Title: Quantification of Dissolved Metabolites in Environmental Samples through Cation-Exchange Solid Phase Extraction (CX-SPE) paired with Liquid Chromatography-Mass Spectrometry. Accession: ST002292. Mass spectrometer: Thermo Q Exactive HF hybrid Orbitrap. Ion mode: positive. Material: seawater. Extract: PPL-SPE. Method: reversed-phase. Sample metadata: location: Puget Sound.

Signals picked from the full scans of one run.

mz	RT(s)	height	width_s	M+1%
124.044	47	1.6e5	5	-
138.034	47	1.5e5	6	-
112.051	47	1.4e5	5	-
247.944	47	1.3e5	4	-
137.990	47	1.3e5	5	-
231.084	47	1.3e5	4	-
190.029	47	1.3e5	4	-
151.938	47	1.2e5	3	-
192.976	47	1.2e5	9	-
244.093	47	1.2e5	4	-
126.972	47	1.1e5	9	-
201.074	47	9.9e4	7	-
232.093	47	9.7e4	3	-
121.021	47	9.5e4	3	-
133.968	47	9.2e4	6	-
156.024	47	9.1e4	2	-
184.986	47	9.1e4	10	-
121.966	47	9.0e4	7	-
162.046	47	8.9e4	3	-
151.112	47	8.8e4	4	-
267.956	47	8.7e4	5	-
151.950	47	7.7e4	3	-
94.546	47	7.1e4	6	-
152.046	47	6.9e4	2	-
228.084	47	6.3e4	3	-
320.075	47	3.3e5	7	-
252.974	47	2.6e5	8	-
177.034	47	1.7e5	4	-
159.055	47	1.7e5	11	-
246.134	47	1.6e5	5	-
202.029	47	1.6e5	3	-
293.000	47	1.6e5	6	-
246.145	47	1.5e5	4	-
146.980	47	1.4e5	11	-
146.039	47	1.4e5	8	-
292.080	47	1.3e5	3	-
205.029	47	1.2e5	3	-
279.030	47	1.2e5	6	-
101.071	47	1.1e5	5	-
156.991	47	1.1e5	9	-
189.034	47	1.1e5	5	-
250.956	47	1.0e5	6	-
184.540	47	1.0e5	7	-
272.998	47	1.0e5	2	-
199.990	47	9.9e4	5	-
251.973	47	9.8e4	7	-
265.910	47	9.7e4	6	-
157.086	47	9.4e4	8	-
174.995	47	9.0e4	4	-
151.018	47	8.5e4	2	-
273.108	47	8.2e4	4	-
114.965	47	7.5e4	3	-
124.019	47	7.3e4	3	-
165.994	47	6.4e4	2	-
174.034	48	2.3e5	3	-
391.285	48	1.8e5	12	-
291.998	48	1.6e5	7	-
230.037	48	1.6e5	3	-
260.505	48	1.5e5	3	-
109.023	48	1.2e5	7	-
371.086	48	6.8e4	5	-
338.181	48	6.0e4	5	-
250.972	48	1.3e5	7	-
159.000	48	8.8e4	5	-
219.031	48	8.1e4	3	-
165.034	48	7.9e4	3	-
160.039	48	7.8e4	7	-
202.119	48	6.4e4	3	-
158.981	48	6.4e4	5	-
294.000	48	3.0e5	7	-
104.031	48	7.6e4	7	-
93.070	48	7.4e4	11	-
108.081	48	7.4e4	6	-
214.016	48	6.5e4	2	-
156.139	48	6.0e4	5	-
232.527	49	3.5e5	3	-
423.020	49	3.4e5	3	-
171.993	49	3.2e5	6	-
229.043	49	2.6e5	3	-
397.020	49	1.6e5	3	-
208.530	49	1.4e5	3	-
224.504	49	1.0e5	3	-
441.030	49	1.0e5	2	-
190.144	49	9.8e4	6	-
123.117	49	9.5e4	6	-
431.002	49	7.2e4	3	-
267.509	49	6.7e4	2	-
413.035	49	3.0e5	3	-
395.025	49	2.4e5	3	-
130.967	49	1.8e5	7	-
221.019	49	1.5e5	4	-
139.982	49	1.2e5	7	-
705.104	49	1.1e5	2	-
276.971	49	6.0e4	1	-
137.988	49	2.5e5	6	-
175.050	49	1.4e5	9	-
99.014	49	9.1e4	7	-
163.039	49	8.3e4	10	-
216.518	49	4.8e5	4	18
148.977	49	2.7e5	7	-
